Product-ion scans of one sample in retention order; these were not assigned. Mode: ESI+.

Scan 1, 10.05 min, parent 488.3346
177.1062, 70
216.9171, 66
226.9531, 73
451.5167, 71
471.4267, 70
477.3346, 106
486.3524, 79
486.4044, 75
486.4919, 121
488.3306, 999

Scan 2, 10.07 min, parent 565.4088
135.0534, 76
158.9631, 162
226.9512, 272
289.1940, 76
294.9350, 128
362.9241, 217
426.7408, 78
430.9099, 130
502.1128, 84
565.4052, 999

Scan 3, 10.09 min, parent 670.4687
140.1044, 140
158.1171, 134
360.2503, 559
361.2551, 224
580.2999, 92
584.3824, 118
667.3119, 255
668.3179, 209
668.4548, 73
670.4642, 999

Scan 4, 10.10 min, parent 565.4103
158.9615, 289
226.9501, 362
314.2641, 106
356.9122, 85
362.9259, 402
368.2625, 106
532.3469, 108
533.8220, 90
562.3783, 81
565.4084, 999

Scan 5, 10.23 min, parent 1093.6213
158.9642, 34
226.9486, 49
430.9421, 38
525.8382, 33
621.3068, 999
622.3104, 609
623.3134, 110
624.3108, 49
1026.8025, 40
1061.8615, 40

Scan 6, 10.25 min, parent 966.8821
226.9478, 47
354.9024, 38
376.2526, 39
494.5632, 999
495.2968, 196
495.5648, 444
496.2968, 103
496.5707, 84
761.9766, 42
966.8702, 64

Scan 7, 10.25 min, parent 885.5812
411.3427, 97
413.2617, 286
414.2693, 90
425.2448, 65
494.5617, 999
495.2962, 796
495.5647, 278
496.2965, 117
496.5735, 144
881.5727, 83

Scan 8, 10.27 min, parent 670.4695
140.1062, 88
158.1173, 124
333.2015, 119
338.2658, 107
360.2507, 934
361.2522, 151
378.2620, 90
543.3870, 155
624.4216, 132
670.4641, 999

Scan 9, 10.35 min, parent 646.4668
158.1176, 259
158.9662, 136
226.9503, 127
360.2506, 676
378.2647, 111
587.2695, 129
619.3005, 116
643.2883, 154
644.2986, 201
646.4648, 999

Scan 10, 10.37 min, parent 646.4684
158.1220, 57
226.9509, 69
360.2515, 497
361.2574, 195
362.2659, 72
442.8763, 49
643.2874, 275
644.2891, 174
644.4550, 51
646.4661, 999

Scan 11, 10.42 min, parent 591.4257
184.8870, 176
200.9621, 72
226.9518, 99
320.8624, 89
456.8279, 75
492.5532, 71
494.5599, 159
525.2670, 78
589.3936, 132
591.4217, 999

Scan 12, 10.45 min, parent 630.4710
140.1076, 383
158.1159, 303
226.9516, 641
360.2485, 567
362.9273, 229
460.2305, 216
461.2323, 216
561.2833, 999
563.3054, 308
630.4678, 711

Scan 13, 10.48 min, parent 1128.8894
226.9512, 116
339.2715, 44
362.9299, 69
528.2540, 44
635.3210, 999
636.3210, 557
637.3236, 142
638.3310, 69
657.2964, 103
1088.6887, 43

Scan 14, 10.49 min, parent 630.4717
158.9621, 101
360.2522, 139
430.9120, 115
460.2229, 194
461.2354, 180
489.2733, 120
561.2841, 999
563.3020, 490
607.2936, 161
628.4534, 101

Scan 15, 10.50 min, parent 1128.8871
158.9633, 90
226.9432, 67
498.8958, 70
635.3195, 999
636.3287, 554
637.3298, 127
657.3032, 86
1067.2258, 70
1084.6927, 72
1125.6274, 80

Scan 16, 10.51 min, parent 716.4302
158.9653, 43
164.0725, 27
187.0721, 28
226.9519, 96
277.1809, 31
320.8680, 32
442.8683, 35
447.8578, 30
494.5678, 40
716.4243, 999

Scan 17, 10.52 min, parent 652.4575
158.1217, 191
180.1004, 185
226.9514, 319
360.2488, 851
361.2534, 270
376.2456, 999
377.2439, 223
378.2553, 185
447.9066, 162
652.4575, 598

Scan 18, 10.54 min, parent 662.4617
235.1279, 110
362.9307, 144
374.2293, 199
430.9168, 137
434.2495, 999
435.2560, 236
436.2721, 117
524.8317, 118
659.2980, 194
662.4620, 485

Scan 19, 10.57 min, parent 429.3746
95.0839, 44
146.1202, 37
158.9649, 115
226.9533, 725
227.1888, 37
227.9568, 51
294.9468, 38
362.9250, 40
427.3024, 71
429.3759, 999

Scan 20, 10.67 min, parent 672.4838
158.1146, 164
335.2233, 158
338.2696, 213
360.2514, 709
361.2540, 274
503.3591, 81
584.3913, 200
654.4722, 126
655.4762, 91
672.4849, 999

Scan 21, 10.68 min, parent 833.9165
158.1190, 96
226.9517, 388
362.9238, 190
424.9032, 110
430.9171, 109
494.5677, 999
495.5712, 366
498.9091, 89
634.8799, 183
702.8730, 123

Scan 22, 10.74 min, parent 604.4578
376.2467, 999
377.2495, 201
604.4548, 509

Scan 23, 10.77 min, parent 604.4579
376.2468, 999
377.2501, 269
378.2518, 34
604.4565, 619

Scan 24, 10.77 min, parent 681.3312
158.9650, 120
226.9509, 117
465.2363, 124
480.2520, 163
503.2453, 266
549.2825, 188
550.2875, 124
593.2746, 567
594.2761, 226
681.3294, 999

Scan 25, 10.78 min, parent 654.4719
153.0791, 102
158.9643, 92
226.9533, 163
360.2526, 112
376.2457, 999
377.2503, 290
378.2594, 97
430.9289, 133
602.8630, 92
654.4656, 312

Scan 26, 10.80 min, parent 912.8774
226.9488, 185
362.9202, 131
471.1212, 63
494.5649, 999
495.5674, 531
496.5609, 122
638.9933, 67
704.8665, 64
844.4944, 66
911.0745, 67

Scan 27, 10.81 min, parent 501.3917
158.9633, 192
226.9512, 999
294.9362, 111
320.8685, 91
321.8713, 81
362.9232, 209
393.3736, 58
456.8521, 76
499.3842, 76
501.3901, 160

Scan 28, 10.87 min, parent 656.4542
140.1096, 147
158.1182, 154
338.2618, 154
360.2500, 999
361.2554, 327
376.2425, 117
377.2490, 151
378.2617, 187
654.4698, 158
656.4520, 634

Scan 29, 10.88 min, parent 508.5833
226.9515, 89
263.2354, 92
306.8970, 170
424.9838, 124
441.2971, 220
467.8091, 113
476.7495, 96
489.4354, 122
506.3463, 102
508.5805, 999

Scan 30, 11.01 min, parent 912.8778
158.9603, 105
226.9497, 667
227.9567, 157
376.2486, 153
430.9123, 292
442.8682, 121
494.5663, 999
495.5684, 498
772.8871, 112
865.8151, 144

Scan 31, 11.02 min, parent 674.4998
140.1064, 273
158.1158, 230
360.2500, 824
361.2520, 265
376.2446, 232
593.2323, 206
595.2256, 146
671.2586, 203
672.2631, 223
674.4984, 999

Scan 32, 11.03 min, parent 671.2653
158.9629, 174
226.9498, 220
360.2497, 999
361.2548, 176
376.2453, 229
593.2274, 540
621.2202, 320
653.2520, 265
655.2408, 198
671.2599, 283

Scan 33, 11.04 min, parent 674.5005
158.1176, 153
226.9496, 160
235.1314, 75
360.2501, 711
361.2556, 167
593.2313, 86
654.2526, 72
671.2631, 286
672.2681, 153
674.4977, 999

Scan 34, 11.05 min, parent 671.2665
140.1032, 199
158.1181, 325
226.9528, 347
360.2516, 999
361.2477, 276
566.8859, 187
593.2245, 294
595.2269, 169
669.5120, 173
671.2628, 735

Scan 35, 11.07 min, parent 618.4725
189.0132, 92
226.9513, 201
376.2468, 999
377.2432, 127
430.9079, 100
514.1879, 112
615.4440, 112
615.5663, 139
616.4443, 100
618.4715, 657

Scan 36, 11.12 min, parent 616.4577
158.1178, 73
180.1001, 113
226.9553, 117
279.1947, 160
280.1991, 106
360.2501, 999
361.2560, 168
376.2448, 137
378.2609, 141
616.4572, 570

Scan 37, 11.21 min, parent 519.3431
158.9659, 524
270.2888, 412
270.3180, 943
381.3024, 489
429.2629, 321
441.3005, 300
453.2165, 342
517.4552, 314
517.5802, 321
519.3397, 999

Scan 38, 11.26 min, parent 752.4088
226.9507, 357
362.9221, 155
430.9180, 206
494.5573, 221
709.3859, 999
710.3816, 639
711.3815, 456
712.3809, 286
713.3785, 149
752.3994, 137

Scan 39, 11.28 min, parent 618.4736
254.2819, 100
263.1266, 151
312.3281, 98
362.2241, 104
363.9345, 102
366.7306, 94
376.2467, 999
377.2477, 345
530.4548, 98
616.5982, 100

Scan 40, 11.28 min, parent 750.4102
158.9660, 183
226.9515, 376
495.5608, 156
693.3505, 193
709.3821, 999
710.3870, 673
711.3792, 392
712.3824, 258
746.8419, 268
747.8514, 154

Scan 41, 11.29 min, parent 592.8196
184.8898, 81
320.8679, 79
385.1484, 89
441.2125, 75
494.5629, 74
497.2772, 999
498.2863, 339
553.3453, 164
554.3541, 74
589.4337, 113

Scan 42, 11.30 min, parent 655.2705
360.2512, 332
376.2457, 554
377.2479, 179
495.2029, 180
559.2804, 216
562.2835, 127
595.2511, 474
596.2490, 262
597.2459, 159
655.2677, 999

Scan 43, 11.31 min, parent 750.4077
158.9642, 70
226.9531, 135
693.3585, 102
694.3608, 91
709.3832, 999
710.3868, 405
711.3827, 466
712.3900, 153
747.8469, 91
750.4084, 72

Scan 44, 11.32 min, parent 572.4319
140.1399, 277
158.1562, 501
180.1491, 92
338.3546, 137
339.3530, 104
360.3377, 999
361.3419, 339
475.4110, 81
513.3785, 82
520.4780, 111

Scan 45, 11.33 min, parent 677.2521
189.0393, 122
227.0101, 205
319.3004, 117
337.0145, 106
360.3385, 169
429.3444, 108
442.9668, 106
453.9942, 117
559.3972, 110
675.5831, 999

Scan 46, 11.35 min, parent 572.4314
113.1465, 160
140.1420, 149
158.1549, 243
159.0022, 173
227.0065, 180
360.3378, 999
361.3398, 151
520.4809, 145
540.4510, 153
570.5829, 140

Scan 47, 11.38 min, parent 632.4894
158.9643, 332
226.9514, 492
234.1820, 168
362.9261, 250
376.2460, 77
421.2931, 64
430.9108, 487
431.9256, 113
498.9022, 80
632.4859, 999

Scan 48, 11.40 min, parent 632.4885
158.9632, 434
226.9514, 434
234.1809, 360
294.9410, 134
351.2185, 120
362.9261, 531
376.2344, 155
430.9153, 542
498.9068, 132
632.4879, 999

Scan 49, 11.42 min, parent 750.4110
226.9488, 32
709.3796, 999
710.3811, 521
711.3795, 605
712.3802, 216
713.3906, 34
750.4058, 33

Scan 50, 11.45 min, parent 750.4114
709.3795, 999
710.3832, 417
711.3800, 574
712.3828, 213
713.3784, 35
750.4069, 33

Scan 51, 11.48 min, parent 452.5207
144.9864, 74
178.9900, 69
200.9429, 74
228.2694, 61
236.1303, 74
261.0230, 79
352.8231, 64
353.2793, 66
381.3149, 72
452.5192, 999

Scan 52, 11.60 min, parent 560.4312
140.1066, 216
158.1173, 111
226.9514, 147
338.2689, 248
339.2789, 76
354.8859, 76
360.2519, 999
361.2549, 256
558.5613, 95
560.4285, 990

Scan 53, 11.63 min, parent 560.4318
140.1072, 138
158.1182, 169
158.9644, 46
226.9510, 55
338.2706, 342
339.2742, 88
360.2518, 876
361.2580, 152
558.5643, 107
560.4301, 999

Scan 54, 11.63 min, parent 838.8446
158.9648, 175
226.9516, 999
362.9230, 179
430.9142, 221
498.9106, 100
566.8882, 193
634.8794, 103
702.8650, 231
704.8753, 109
836.5730, 99

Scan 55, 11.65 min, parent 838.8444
226.9518, 999
362.9280, 899
430.9145, 654
498.9106, 189
566.8923, 297
634.8750, 281
702.8646, 880
703.8705, 219
770.8552, 223
838.8462, 403

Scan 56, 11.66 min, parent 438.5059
158.9634, 51
186.2245, 55
253.8850, 49
273.1443, 45
301.1768, 52
327.1460, 49
367.4012, 50
374.2002, 49
435.6616, 45
438.5045, 999

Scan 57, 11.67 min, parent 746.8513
226.9521, 53
693.3492, 63
709.3828, 999
710.3834, 245
711.3832, 189
746.8406, 42

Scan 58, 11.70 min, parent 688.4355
226.9524, 26
430.9084, 23
460.2271, 14
566.8941, 13
684.4487, 17
685.4344, 97
686.4377, 88
686.5069, 16
686.5809, 15
688.4303, 999

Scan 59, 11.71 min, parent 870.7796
226.9510, 999
359.1600, 110
362.9258, 556
430.9171, 160
498.8969, 116
566.8967, 190
593.2726, 312
598.8235, 116
702.8526, 122
867.5609, 101

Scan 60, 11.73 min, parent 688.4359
226.9462, 156
338.2697, 85
362.9261, 123
425.2560, 69
430.9072, 85
460.2340, 78
667.8594, 70
685.4309, 531
686.4330, 253
688.4277, 999

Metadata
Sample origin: Cyanobacteria
Acquired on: maXis
Preparation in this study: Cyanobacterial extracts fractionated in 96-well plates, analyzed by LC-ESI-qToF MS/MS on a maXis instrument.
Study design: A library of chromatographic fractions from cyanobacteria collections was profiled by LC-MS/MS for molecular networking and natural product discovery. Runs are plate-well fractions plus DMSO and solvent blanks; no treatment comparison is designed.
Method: LC-ESI-qToF MS/MS, maXis
Data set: Cyanobacteria
Accession: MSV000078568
